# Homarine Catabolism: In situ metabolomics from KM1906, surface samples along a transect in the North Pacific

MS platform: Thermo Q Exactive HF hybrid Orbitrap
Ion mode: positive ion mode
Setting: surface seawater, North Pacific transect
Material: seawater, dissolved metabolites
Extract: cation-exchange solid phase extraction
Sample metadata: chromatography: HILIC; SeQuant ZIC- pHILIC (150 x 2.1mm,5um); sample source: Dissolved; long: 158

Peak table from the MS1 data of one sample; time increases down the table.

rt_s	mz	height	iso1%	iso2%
572	134.081	4.6e4	-	-
572	230.916	3.5e4	-	-
572	138.055	1.6e4	-	-
572	244.264	1.5e4	-	-
573	96.033	2.4e4	-	-
573	166.086	2.3e4	-	-
573	93.070	1.8e4	-	-
574	147.080	1.5e4	-	-
574	282.030	1.5e4	-	-
575	66.035	2.2e4	-	-
575	106.053	2.0e4	-	-
575	140.107	1.8e4	-	-
575	272.143	1.7e4	-	-
575	353.906	1.7e4	-	-
575	141.983	1.6e4	-	-
575	243.207	1.5e4	-	-
576	430.024	2.0e4	-	-
576	140.082	1.8e4	-	-
576	251.223	1.7e4	-	-
577	136.050	7.1e4	-	-
577	285.116	6.0e4	-	-
577	396.395	2.1e4	-	-
577	188.027	2.0e4	-	-
577	115.087	1.8e4	-	-
577	176.139	1.7e4	-	-
577	133.061	1.5e4	-	-
578	60.058	4.8e4	-	-
578	288.290	2.1e4	-	-
578	189.027	1.8e4	-	-
578	142.996	1.6e4	-	-
579	191.128	1.8e4	-	-
580	122.060	1.9e4	-	-
580	113.060	1.8e4	-	-
580	227.201	1.8e4	-	-
580	179.064	1.6e4	-	-
580	213.094	1.5e4	-	-
581	171.068	6.5e4	-	-
581	151.062	2.0e4	-	-
582	167.045	3.2e4	-	-
582	145.986	1.6e4	-	-
583	162.984	2.5e4	-	-
583	234.134	1.8e4	-	-
583	212.165	1.7e4	-	-
583	188.035	3.7e4	-	-
583	75.094	2.4e4	-	-
583	207.028	2.0e4	-	-
583	137.082	1.5e4	-	-
583	130.134	1.4e4	-	-
584	390.964	2.2e4	-	-
584	253.028	2.2e4	-	-
584	251.985	1.5e4	-	-
584	129.102	1.4e4	-	-
585	163.116	2.3e4	-	-
585	153.077	1.8e4	-	-
585	358.877	1.7e4	-	-
586	178.107	3.0e4	-	-
586	224.113	2.2e4	-	-
586	315.920	1.7e4	-	-
587	247.050	2.3e4	-	-
587	171.102	2.2e4	-	-
587	244.060	2.1e4	-	-
587	476.891	1.8e4	-	-
587	332.186	1.7e4	-	-
587	291.068	1.6e4	-	-
587	202.963	1.5e4	-	-
588	95.019	2.4e4	-	-
588	202.180	2.2e4	-	-
588	202.144	1.8e4	-	-
588	456.883	1.5e4	-	-
589	261.121	5.5e4	-	-
589	187.144	4.2e4	-	-
589	126.053	2.8e4	-	-
589	102.055	2.5e4	-	-
589	179.074	2.4e4	-	-
589	226.035	2.2e4	-	-
589	106.075	2.0e4	-	-
589	188.092	1.9e4	-	-
589	144.081	1.8e4	-	-
589	117.066	1.7e4	-	-
589	445.165	1.6e4	-	-
590	156.991	2.5e4	-	-
590	477.869	2.0e4	-	-
590	186.197	1.9e4	-	-
590	284.295	1.6e4	-	-
590	183.102	1.4e4	-	-
591	105.068	1.7e4	-	-
591	72.045	1.5e4	-	-
591	194.103	1.5e4	-	-
592	147.121	2.9e4	-	-
592	63.027	1.8e4	-	-
592	209.013	1.5e4	-	-
593	143.045	2.5e4	-	-
593	208.170	1.7e4	-	-
593	117.102	1.5e4	-	-
594	227.285	2.4e4	-	-
594	420.332	2.2e4	-	-
594	151.097	2.1e4	-	-
594	188.948	1.7e4	-	-
594	300.977	1.6e4	-	-
594	158.081	1.6e4	-	-
